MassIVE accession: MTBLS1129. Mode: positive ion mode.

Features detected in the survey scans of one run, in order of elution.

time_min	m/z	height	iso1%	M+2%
7.69	105.069	5.0e3	-	-
7.69	639.391	9.1e3	43	59
7.69	702.536	6.5e3	-	-
7.69	437.196	6.2e3	-	-
7.69	818.594	6.1e3	-	-
7.69	221.227	6.0e3	-	-
7.69	848.543	5.6e3	-	-
7.70	341.304	1.5e4	20	-
7.70	624.317	5.8e3	-	-
7.70	550.423	5.8e3	32	-
7.71	626.395	5.9e3	-	-
7.71	247.244	2.7e4	17	-
7.71	379.283	1.1e4	-	-
7.71	494.316	9.2e3	21	-
7.71	441.251	8.8e3	28	-
7.72	623.315	2.2e4	-	-
7.72	358.301	2.2e4	-	-
7.72	429.301	8.3e3	34	-
7.72	248.245	4.8e3	-	-
7.72	537.340	2.9e4	29	-
7.72	429.296	9.0e3	31	-
7.73	353.267	1.1e4	-	-
7.73	185.116	7.7e3	-	-
7.73	354.282	6.2e3	-	-
7.73	239.237	5.1e3	-	-
7.74	434.350	1.1e4	28	-
7.74	417.325	9.1e3	27	-
7.74	745.558	5.6e3	-	-
7.75	417.319	9.9e3	25	-
7.76	279.096	2.1e4	-	-
7.77	624.313	4.8e3	-	-
7.78	510.354	3.9e4	24	-
7.78	583.328	7.1e3	-	-
7.78	229.142	6.8e3	-	-
7.79	217.104	5.8e3	-	-
7.79	462.379	1.2e4	28	-
7.79	210.129	1.1e4	-	-
7.79	217.107	6.2e3	-	-
7.80	574.383	2.2e4	26	-
7.80	538.486	9.2e3	30	-
7.80	538.481	9.1e3	-	-
7.80	427.304	7.8e3	-	-
7.80	450.287	6.2e3	-	-
7.81	331.264	3.1e4	22	-
7.81	512.501	2.3e4	32	-
7.81	583.323	6.8e3	28	-
7.81	387.182	6.5e3	-	-
7.81	375.227	1.7e4	-	-
7.81	438.504	5.4e3	36	-
7.82	247.244	3.8e4	19	-
7.82	441.251	1.5e4	24	11
7.82	376.275	1.3e4	54	-
7.82	385.265	5.4e3	45	-
7.83	558.352	1.8e4	-	-
7.83	104.108	5.1e3	-	-
7.84	559.368	5.2e3	-	-
7.84	578.417	3.7e4	27	-
7.84	600.399	1.7e4	33	-
7.85	289.254	1.4e4	22	-
7.85	271.242	4.9e3	-	-
7.85	351.225	1.7e4	18	-
7.85	345.211	5.7e3	-	-
7.87	90.508	4.1e4	-	-
7.87	355.069	1.5e4	31	-
7.87	559.131	2.3e4	47	31
7.87	371.101	1.6e4	34	22
7.87	836.607	7.7e3	-	-
7.88	735.581	1.3e4	-	-
7.88	747.595	6.3e3	-	-
7.88	165.990	1.1e4	-	-
7.89	279.096	2.1e4	-	-
7.89	91.506	1.6e4	-	-
7.89	140.998	1.4e4	-	-
7.89	867.539	2.1e4	-	-
7.89	100.957	7.0e3	-	-
7.90	836.603	7.4e3	-	-
7.90	98.962	1.7e4	-	-
7.90	708.487	1.1e4	-	-
7.90	799.541	6.7e3	-	-
7.91	889.522	1.1e4	43	-
7.91	279.092	2.2e4	-	-
7.91	825.477	5.4e3	-	-
7.92	99.514	1.1e4	-	-
7.92	143.960	9.7e3	-	-
7.92	148.087	5.5e3	-	-
7.92	100.511	4.9e3	-	-
7.92	261.133	5.9e3	-	-
7.92	882.490	5.3e3	-	-
7.93	141.984	3.4e4	-	-
7.93	702.543	8.0e3	-	-
7.93	478.328	6.6e3	-	-
7.93	893.554	6.4e3	-	-
7.93	472.363	6.0e3	-	-
7.94	488.359	3.1e4	26	-
7.94	328.319	8.0e3	-	-
7.94	428.335	6.9e3	26	-
7.94	142.990	5.8e3	-	-
7.94	166.107	5.2e3	-	-
7.95	868.541	8.3e3	-	-
7.96	604.431	5.7e3	-	-
